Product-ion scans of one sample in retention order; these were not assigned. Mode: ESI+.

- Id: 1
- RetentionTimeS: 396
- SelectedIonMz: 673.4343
mz  rel. int. %
346.706  100
673.431  49
347.207  28
347.707  11
670.422  9
250.177  6
671.419  5
471.286  4
349.204  4
348.697  4
196.136  3
427.262  3

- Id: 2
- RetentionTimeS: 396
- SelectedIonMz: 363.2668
mz  rel. int. %
363.265  100
250.180  78
361.234  40
251.183  13
49.040  7
163.109  7
277.091  7
249.855  6
222.188  6
252.190  5

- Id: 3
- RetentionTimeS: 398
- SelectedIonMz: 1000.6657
mz  rel. int. %
673.430  100
673.931  92
674.434  30
346.705  16
676.429  14
675.435  12
998.624  9
250.182  7
674.045  7
678.449  7
475.258  6
347.212  6
674.938  5
678.417  4
677.448  4
674.537  4

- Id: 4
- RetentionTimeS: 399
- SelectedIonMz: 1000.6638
mz  rel. int. %
673.933  100
673.430  85
674.431  37
674.933  17
346.713  17
692.425  11
676.441  10
476.264  9
675.438  9
676.516  8
674.625  7
673.799  7
675.928  7
672.950  6
998.611  5

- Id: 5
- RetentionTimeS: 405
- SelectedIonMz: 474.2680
mz  rel. int. %
474.264  100
282.180  13
350.245  8
174.089  8
188.104  6
268.160  6
380.248  6
351.242  6
269.172  5
430.241  5
258.047  4
300.191  4
134.054  4
250.180  4
314.199  4
347.200  4
368.257  3
283.186  3

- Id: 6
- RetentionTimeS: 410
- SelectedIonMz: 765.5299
mz  rel. int. %
425.279  100
298.179  66
134.095  29
426.284  26
270.183  18
299.187  13
748.528  10
109.098  9
427.283  9
468.355  9
403.142  7
135.098  6
151.198  6
656.882  6
635.402  5
307.225  5
225.160  4
271.183  4

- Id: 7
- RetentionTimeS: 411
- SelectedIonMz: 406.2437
mz  rel. int. %
252.994  100
153.046  53
189.022  38
181.040  31
140.052  24
217.018  17
122.975  15
145.064  12
253.998  12
374.096  11
146.074  8
154.050  7
117.069  7
263.133  5
136.020  5
148.994  5
358.268  5
70.050  5

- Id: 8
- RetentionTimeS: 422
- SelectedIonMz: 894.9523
mz  rel. int. %
433.044  100
431.049  42
395.074  34
397.070  30
435.040  30
434.047  24
432.050  19
285.102  17
396.079  11
436.051  10
437.036  9
433.113  9
398.068  9
434.083  8
399.062  7
446.930  7
874.398  6
360.116  6

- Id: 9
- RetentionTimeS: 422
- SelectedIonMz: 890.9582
mz  rel. int. %
431.049  100
433.044  76
395.074  42
397.067  40
435.042  35
434.054  22
432.053  22
285.104  19
398.068  15
396.075  12
286.107  10
244.135  9
300.057  7
576.153  7
436.040  7
173.126  6
294.161  6
318.330  6

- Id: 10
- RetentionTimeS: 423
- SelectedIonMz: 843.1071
mz  rel. int. %
433.046  100
431.051  66
435.044  42
285.104  33
434.047  28
397.067  27
395.071  27
432.046  20
263.121  12
399.067  12
396.073  11
436.039  10
235.084  7
286.108  7
249.035  7
400.073  6
394.975  6
264.126  5

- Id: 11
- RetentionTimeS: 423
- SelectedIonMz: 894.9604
mz  rel. int. %
433.044  100
431.049  95
397.066  33
434.048  33
435.042  31
395.074  31
285.102  19
432.051  16
244.133  16
438.231  13
263.116  13
396.075  13
399.069  12
286.101  11
436.046  11
321.086  10
389.719  9
290.153  8

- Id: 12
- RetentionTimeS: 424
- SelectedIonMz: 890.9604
mz  rel. int. %
431.048  100
433.045  96
395.073  42
397.068  30
285.102  28
434.046  18
432.048  17
435.042  17
263.126  10
398.073  7
442.501  7
486.904  7
229.104  7
396.075  7
134.097  7
287.102  6
395.009  6
354.240  5

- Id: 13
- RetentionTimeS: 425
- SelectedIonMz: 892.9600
mz  rel. int. %
433.045  100
431.049  79
395.071  50
397.068  44
432.049  35
434.048  34
435.043  32
285.104  27
436.049  13
399.064  12
396.077  10
263.120  8
258.157  8
286.115  6
485.901  5
287.094  4
398.080  4
295.152  4

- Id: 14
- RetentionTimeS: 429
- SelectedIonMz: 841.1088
mz  rel. int. %
433.046  100
431.048  90
395.074  43
435.043  41
397.068  29
432.050  29
285.102  21
434.048  15
396.074  13
436.045  9
263.121  7
398.075  6
431.170  6
399.066  5
321.083  5
437.038  4
286.105  4
453.078  4

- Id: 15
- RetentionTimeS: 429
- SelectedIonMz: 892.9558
mz  rel. int. %
433.047  100
431.048  96
397.070  62
395.070  54
435.041  37
285.104  36
434.052  30
432.050  26
244.128  24
398.072  17
396.077  12
399.065  12
263.120  11
437.045  9
140.053  9
436.038  9
598.686  8
190.841  7

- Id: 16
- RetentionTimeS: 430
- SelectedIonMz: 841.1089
mz  rel. int. %
433.046  100
431.048  92
395.072  66
435.041  34
397.069  33
285.102  30
432.052  23
434.048  20
396.073  12
263.122  9
398.075  8
399.068  7
437.040  7
286.103  5
436.044  4
124.073  4
140.051  3

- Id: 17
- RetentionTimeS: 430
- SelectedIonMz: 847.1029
mz  rel. int. %
435.041  100
433.046  95
397.070  36
808.008  29
398.072  29
436.048  28
285.104  28
399.066  27
434.049  23
432.044  18
263.122  17
395.071  16
396.074  16
437.040  14
431.048  11
401.064  10
458.929  8
613.635  7

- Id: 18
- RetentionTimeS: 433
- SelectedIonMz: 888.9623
mz  rel. int. %
431.049  100
433.044  83
395.071  43
432.051  40
397.068  28
285.102  25
396.075  22
263.115  17
287.118  12
434.048  11
478.093  11
435.045  10
440.122  9
434.091  9
442.143  7
286.104  7
398.075  6
325.268  6

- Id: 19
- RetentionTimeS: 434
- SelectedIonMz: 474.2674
mz  rel. int. %
474.265  100
282.182  15
350.243  10
366.235  8
188.103  6
433.042  6
189.110  5
298.217  4
380.252  4
174.093  4
283.183  4
135.066  3
431.043  3
352.259  3
395.079  2
434.047  2
435.045  2
140.052  2

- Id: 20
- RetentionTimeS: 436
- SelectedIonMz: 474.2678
mz  rel. int. %
474.266  100
350.247  11
282.183  10
188.105  6
135.066  4
298.212  4
367.242  3
366.236  3
351.249  3
431.041  2
433.042  2
340.221  2
380.257  1
366.280  1
174.087  1
381.265  1
368.253  1
387.195  1

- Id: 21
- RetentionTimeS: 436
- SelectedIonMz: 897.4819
mz  rel. int. %
244.133  100
897.476  62
433.047  49
435.046  40
397.067  34
431.048  31
434.048  28
436.048  17
245.137  16
437.029  14
262.145  14
285.105  13
100.109  13
275.176  10
396.089  9
395.071  8
438.197  8
372.237  8

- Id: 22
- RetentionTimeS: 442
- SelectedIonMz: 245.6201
mz  rel. int. %
174.046  100
131.087  96
192.051  78
156.029  66
230.108  66
145.104  63
174.066  63
203.142  62
138.019  54
200.114  46

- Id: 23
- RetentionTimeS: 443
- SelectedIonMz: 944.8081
mz  rel. int. %
482.896  100
484.893  72
480.898  33
486.891  27
446.922  25
410.943  24
483.899  18
448.916  13
444.929  11
485.894  10
408.948  9
412.940  8
481.901  8
450.915  8
183.996  7
452.906  6
488.887  6
257.947  5

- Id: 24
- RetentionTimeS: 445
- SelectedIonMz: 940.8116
mz  rel. int. %
482.897  100
484.894  51
480.900  47
410.943  22
446.922  19
408.947  18
444.924  15
483.898  14
448.916  13
412.941  11
486.890  10
481.903  9
350.988  8
409.950  8
352.983  7
315.012  6
485.901  6
183.997  6

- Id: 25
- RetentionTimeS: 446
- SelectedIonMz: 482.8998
mz  rel. int. %
482.897  100
480.896  62
446.922  45
444.920  33
448.919  28
410.942  20
183.999  19
408.948  18
412.938  15
481.281  14
185.996  13
219.971  12
409.943  11
294.963  10
104.050  9
139.023  9
230.095  8
284.161  8

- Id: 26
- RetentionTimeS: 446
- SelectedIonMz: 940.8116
mz  rel. int. %
482.897  100
480.897  61
484.894  48
446.920  29
408.947  22
410.945  22
444.923  20
483.899  12
255.954  11
412.941  11
481.907  11
486.892  10
448.917  9
447.926  7
183.998  7
350.986  7
315.011  5
485.896  5

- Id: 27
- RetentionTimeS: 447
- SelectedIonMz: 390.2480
mz  rel. int. %
390.247  100
358.221  19
340.214  16
140.051  13
119.086  11
107.082  11
149.021  10
133.104  9
99.022  8
117.072  8
91.052  8
170.059  8
131.085  7
105.070  7
167.030  7
245.130  6
161.130  6
121.065  6

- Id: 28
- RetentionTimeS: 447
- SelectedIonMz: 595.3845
mz  rel. int. %
595.381  100
205.101  8
534.294  8
381.697  8
510.301  8
407.808  7
426.933  7
257.943  6
593.320  5
592.432  5

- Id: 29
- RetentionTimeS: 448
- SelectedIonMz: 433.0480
mz  rel. int. %
433.046  100
431.048  82
395.073  50
397.070  42
285.103  26
140.053  19
370.222  18
396.073  15
218.098  11
286.110  9
399.058  9
388.219  9
431.282  9
398.067  8
155.037  8
286.159  6
263.118  6
185.131  5

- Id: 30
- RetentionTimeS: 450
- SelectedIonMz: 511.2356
mz  rel. int. %
511.230  100
325.038  19
508.861  15
414.177  14
509.333  13
416.170  11
372.235  9
187.000  9
479.233  9
230.079  9
308.132  8
508.295  8
334.167  7
508.332  7
235.000  7
263.127  6
140.051  6
188.013  6

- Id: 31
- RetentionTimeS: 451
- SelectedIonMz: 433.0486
mz  rel. int. %
433.044  100
431.048  63
395.074  45
397.069  39
285.102  18
140.052  11
263.127  9
398.075  8
396.078  6
399.065  4
286.106  4
287.096  3
287.780  3
123.067  3
384.246  3
264.120  3
151.044  3
221.093  3

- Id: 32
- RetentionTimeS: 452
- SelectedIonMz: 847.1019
mz  rel. int. %
433.046  100
435.043  97
397.070  39
434.049  36
437.039  28
431.049  27
436.046  23
399.068  19
395.072  18
285.104  17
398.072  13
432.052  10
286.107  6
438.043  6
400.067  6
263.120  6
396.075  4
808.018  4

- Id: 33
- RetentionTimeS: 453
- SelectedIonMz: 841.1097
mz  rel. int. %
433.047  100
431.050  96
395.072  45
435.043  30
285.104  25
397.069  24
432.052  20
434.050  18
396.075  8
263.123  7
399.067  6
398.072  4
436.045  4
286.106  3

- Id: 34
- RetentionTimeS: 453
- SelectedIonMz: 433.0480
mz  rel. int. %
433.046  100
431.050  81
395.071  54
397.070  31
285.103  27
396.075  17
140.054  14
398.073  8
263.119  7
399.070  7
321.083  6
178.117  4
100.859  4
370.219  4
141.056  4
416.261  3
166.058  3
284.010  3

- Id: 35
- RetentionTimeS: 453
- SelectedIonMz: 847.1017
mz  rel. int. %
433.046  100
435.043  65
397.070  39
434.049  32
431.048  20
285.103  19
436.046  17
395.074  15
399.069  14
437.040  13
432.051  12
398.073  10
396.076  8
263.122  7
286.105  6
438.044  3

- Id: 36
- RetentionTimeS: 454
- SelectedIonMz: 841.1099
mz  rel. int. %
433.046  100
431.050  86
395.072  37
435.043  31
397.069  23
285.104  20
432.051  19
434.049  15
396.075  6
263.122  5
436.045  5
399.067  4
398.073  4
286.105  3

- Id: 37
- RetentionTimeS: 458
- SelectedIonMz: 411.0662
mz  rel. int. %
254.992  100
252.994  85
411.064  82
153.046  65
409.066  45
117.069  38
181.042  35
124.974  33
140.053  30
189.025  28
191.019  26
155.044  24
145.064  20
256.989  20
122.976  20
183.038  19
148.990  19
146.069  14

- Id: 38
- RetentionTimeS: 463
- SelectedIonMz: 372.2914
mz  rel. int. %
372.289  100
105.068  80
227.126  73
121.063  47
307.157  31
140.057  26
148.116  26
149.136  26
354.277  24
122.097  21
370.225  17

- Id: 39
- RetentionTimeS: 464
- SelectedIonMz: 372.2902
mz  rel. int. %
372.290  100
227.126  40
122.097  29
165.097  29
286.223  29
105.069  27
214.981  19
147.084  18
134.085  18
362.100  17
121.062  15
370.223  12

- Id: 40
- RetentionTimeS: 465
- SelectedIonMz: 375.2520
mz  rel. int. %
375.251  100
295.195  7
373.290  6
332.232  4
372.203  4
315.193  3
359.219  3

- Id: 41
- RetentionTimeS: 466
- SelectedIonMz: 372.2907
mz  rel. int. %
372.291  100
227.128  39
286.213  29
105.071  23
370.222  22
311.175  20
228.128  19
121.087  16
92.127  15
190.157  15
301.678  15
287.222  14

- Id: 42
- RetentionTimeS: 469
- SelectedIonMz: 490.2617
mz  rel. int. %
490.258  100
487.362  12
276.122  11
394.267  10
488.268  10
433.270  9
174.093  9
371.163  9
191.063  8
488.285  8
122.061  7
331.136  6
283.205  6
221.092  6
347.714  6
430.206  6
357.168  6
301.171  6

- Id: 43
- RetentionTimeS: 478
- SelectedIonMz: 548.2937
mz  rel. int. %
546.296  100
529.373  62
546.398  48
548.297  41
403.237  31
498.252  28
528.279  27
177.110  26
129.057  25
247.209  24
291.228  23
275.108  21
488.072  20
271.132  19
181.100  19
536.986  19
147.081  19
507.188  19

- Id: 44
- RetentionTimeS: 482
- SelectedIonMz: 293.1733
mz  rel. int. %
293.173  100
291.197  10
291.236  8
199.169  7
123.080  6
181.046  6
109.099  5
135.117  5
249.177  4

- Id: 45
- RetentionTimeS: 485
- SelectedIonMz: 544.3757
mz  rel. int. %
544.369  100
272.164  12
498.491  12
529.365  12
412.246  9
537.299  8
117.078  8
309.119  8
530.371  7
542.287  7
507.257  7
247.205  6
403.231  6
133.086  5
342.925  5

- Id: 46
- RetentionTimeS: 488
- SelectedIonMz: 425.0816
mz  rel. int. %
425.080  100
153.046  87
254.992  81
423.083  67
252.995  61
181.041  52
154.068  48
189.021  42
122.975  42
117.069  37
145.065  31
155.043  31
124.973  27
256.990  24
191.022  23
118.076  14
253.996  13
156.046  13

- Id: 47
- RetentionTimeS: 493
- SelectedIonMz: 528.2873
mz  rel. int. %
528.284  100
330.153  3
492.311  3
276.046  2
309.165  2
526.424  2
224.164  2
350.307  2
525.293  2
525.261  2
512.269  2
526.350  2
525.352  1

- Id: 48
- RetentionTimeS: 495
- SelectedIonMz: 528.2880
mz  rel. int. %
528.285  100
386.224  2
510.276  2
90.078  1
525.369  1
217.119  1
356.164  1
330.165  1

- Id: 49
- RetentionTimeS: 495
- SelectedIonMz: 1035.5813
mz  rel. int. %
528.283  100
530.281  40
529.288  35
531.281  15
528.360  4
527.260  4
532.296  3

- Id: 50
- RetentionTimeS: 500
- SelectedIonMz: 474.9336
mz  rel. int. %
183.998  100
132.975  67
257.947  65
255.951  56
474.933  41
203.993  35
259.944  25
472.931  22
185.995  20
134.971  19
286.996  18
166.018  18
201.994  15
258.951  14
219.974  11
185.001  10
455.330  10
377.190  10

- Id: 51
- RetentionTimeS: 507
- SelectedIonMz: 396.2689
mz  rel. int. %
396.267  100
166.160  37
184.170  32
125.096  30
167.144  27
360.291  21
149.133  20
230.131  14
107.085  11
144.093  8
185.172  8
177.123  7
126.054  7
168.147  7
165.042  6
50.041  6
258.130  6
280.228  6

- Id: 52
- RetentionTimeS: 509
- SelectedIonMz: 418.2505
mz  rel. int. %
418.249  100
353.672  3
206.116  3
256.114  3
314.700  3
135.109  3
321.233  3
160.042  2
367.253  2
322.239  2

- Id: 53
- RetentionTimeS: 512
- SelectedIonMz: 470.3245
mz  rel. int. %
255.951  100
183.999  46
132.975  36
201.994  13
257.950  13
286.994  10
166.020  7
185.002  7
219.978  6
256.956  6
137.030  5
185.996  5
470.325  5
225.077  4
217.994  3
122.976  3
130.041  3
203.994  3

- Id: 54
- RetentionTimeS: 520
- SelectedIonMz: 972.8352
mz  rel. int. %
498.910  100
496.915  83
424.960  46
426.957  38
460.935  36
494.916  29
500.909  29
497.917  18
422.970  16
462.934  15
458.935  14
461.933  11
428.962  11
499.908  11
495.913  10
182.013  8
405.989  8
427.969  8

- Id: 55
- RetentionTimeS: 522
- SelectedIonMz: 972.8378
mz  rel. int. %
496.912  100
498.911  57
494.915  52
500.905  34
424.958  34
422.961  27
460.937  26
426.956  23
497.919  18
495.915  16
458.941  13
499.920  13
464.935  13
462.931  12
402.979  8
427.963  7
366.994  7
365.006  6

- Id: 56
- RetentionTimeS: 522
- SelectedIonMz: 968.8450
mz  rel. int. %
496.910  100
494.914  45
498.909  43
497.913  25
460.939  23
424.957  21
458.937  21
422.959  20
462.935  15
400.976  12
495.916  11
500.902  10
499.916  10
402.977  10
425.958  8
426.954  8
463.929  6
461.941  6

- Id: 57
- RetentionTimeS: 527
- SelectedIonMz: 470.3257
mz  rel. int. %
470.323  100
184.000  19
132.974  18
174.089  11
255.949  11
166.017  11
337.244  8
425.293  7
159.077  7
406.043  7
201.998  6
257.946  5

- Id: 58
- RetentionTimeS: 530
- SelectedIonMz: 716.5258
mz  rel. int. %
420.288  100
421.289  36
319.225  32
320.225  8
422.288  6
577.516  4
667.265  3

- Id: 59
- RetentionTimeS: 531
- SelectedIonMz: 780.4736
mz  rel. int. %
420.288  100
421.290  31
388.245  23
367.219  10
372.235  9
398.317  9
420.342  8
780.485  8
386.319  7
435.272  7
464.238  7
434.389  7
174.056  7
277.177  7
414.255  6
319.083  6
365.746  6
381.265  6

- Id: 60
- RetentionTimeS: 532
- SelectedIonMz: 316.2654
mz  rel. int. %
316.263  100
105.070  56
294.225  43
286.189  36
251.201  27

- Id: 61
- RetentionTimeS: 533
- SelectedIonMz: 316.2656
mz  rel. int. %
316.265  100
251.194  69
105.071  66
314.306  57
273.195  44
111.080  40
163.110  28

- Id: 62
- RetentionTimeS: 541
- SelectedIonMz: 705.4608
mz  rel. int. %
705.456  100
303.180  10
476.906  8
703.327  8
376.247  7
344.266  7
425.248  7
563.498  7
312.163  7
564.494  6
546.787  6
288.874  6
348.134  6
484.178  6
572.411  6
701.451  6
702.203  6
336.068  5

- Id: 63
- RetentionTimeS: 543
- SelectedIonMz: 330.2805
mz  rel. int. %
330.280  100
105.070  37
131.084  9
106.072  9
240.264  8
218.160  8
269.232  6
123.118  5
169.106  5
133.107  5
109.104  5
285.217  5
249.088  5
119.088  5
171.115  4
181.094  4
287.210  4
122.094  4

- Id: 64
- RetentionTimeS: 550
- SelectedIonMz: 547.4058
mz  rel. int. %
311.190  100
329.199  41
293.178  29
547.399  27
545.281  23
330.205  14
312.194  11
391.260  8
545.363  8
350.251  8
173.091  8
282.176  7
325.298  7
292.118  7
294.184  7
403.202  7
527.985  7
313.186  5

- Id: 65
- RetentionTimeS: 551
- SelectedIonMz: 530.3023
mz  rel. int. %
530.299  100
311.191  24
329.201  12
293.177  7
278.241  7
497.272  6
360.169  5
527.317  5
237.219  5
255.262  5
373.681  5
311.859  4
491.340  4
481.255  4
163.147  4
228.156  4
335.226  4
512.281  4

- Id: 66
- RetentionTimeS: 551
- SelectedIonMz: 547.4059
mz  rel. int. %
311.190  100
293.179  60
329.198  52
312.192  39
545.285  25
330.202  19
545.359  11
127.115  8
185.109  8
315.194  8
211.210  8
266.060  8
313.227  7
294.185  6
277.183  6
474.266  5

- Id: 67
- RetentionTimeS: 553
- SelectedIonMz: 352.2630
mz  rel. int. %
352.260  100
309.143  14
311.156  12
327.164  11
313.149  10
269.105  7
167.010  7
329.165  7
174.993  6
249.144  6
187.007  6
185.009  6
189.001  5
153.028  5
227.071  5
169.018  4
157.021  4
253.067  4

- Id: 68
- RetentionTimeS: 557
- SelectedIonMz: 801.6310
mz  rel. int. %
311.189  100
547.403  93
293.179  48
548.405  46
329.200  38
312.191  19
294.182  13
313.191  10
549.410  8
330.206  7
325.133  6
412.278  6
591.298  6
161.136  6
307.234  6
799.488  6
187.087  5
277.137  5

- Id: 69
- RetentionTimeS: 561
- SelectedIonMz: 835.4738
mz  rel. int. %
835.472  100
446.230  19
447.235  16
428.214  15
430.237  14
410.220  12
833.457  11
832.498  10
174.094  8
480.234  8
398.274  8
381.258  8
432.253  8
444.227  8
394.228  8
831.558  8
390.246  7
605.793  7

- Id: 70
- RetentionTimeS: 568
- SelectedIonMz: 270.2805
mz  rel. int. %
270.280  100
105.068  11
109.110  10
123.117  9
102.089  8
113.059  7
142.126  7
119.083  7
163.150  7

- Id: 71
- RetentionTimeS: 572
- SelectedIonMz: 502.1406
mz  rel. int. %
374.249  100
375.253  25
502.141  15
343.222  13
119.085  12
376.256  11
274.159  11
107.084  11
148.120  8
144.092  8
115.045  8
374.812  8
109.102  7
406.211  7
182.095  7
140.054  7
145.101  6
290.192  6

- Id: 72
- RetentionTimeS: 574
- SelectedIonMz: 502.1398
mz  rel. int. %
374.251  100
375.257  34
502.145  23
406.225  15
107.089  11
376.249  11
109.104  9
232.121  8
372.236  8
378.285  8
499.338  8
140.053  8
93.068  8
143.086  8
139.070  7
288.175  7
319.154  7
342.222  7

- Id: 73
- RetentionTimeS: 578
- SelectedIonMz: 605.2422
mz  rel. int. %
591.259  100
605.240  92
559.235  87
531.242  73
477.229  55
485.234  51
549.245  50
529.226  41
503.247  39
489.233  35
421.243  34
521.253  33
486.216  29
500.223  28
603.218  28
550.253  28
501.234  27
578.250  26

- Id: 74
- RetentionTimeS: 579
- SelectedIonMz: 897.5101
mz  rel. int. %
462.298  100
897.508  59
476.282  25
463.301  25
442.292  20
358.269  17
414.246  17
357.264  15
476.192  13
895.503  11
477.203  10
415.243  10
444.163  9
171.119  9
283.199  9
281.180  9
356.257  9
477.279  8

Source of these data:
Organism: Cyanobacteria
Instrument: maXis
Preparation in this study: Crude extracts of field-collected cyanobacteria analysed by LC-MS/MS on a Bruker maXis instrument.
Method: maXis LC-MS/MS
Material: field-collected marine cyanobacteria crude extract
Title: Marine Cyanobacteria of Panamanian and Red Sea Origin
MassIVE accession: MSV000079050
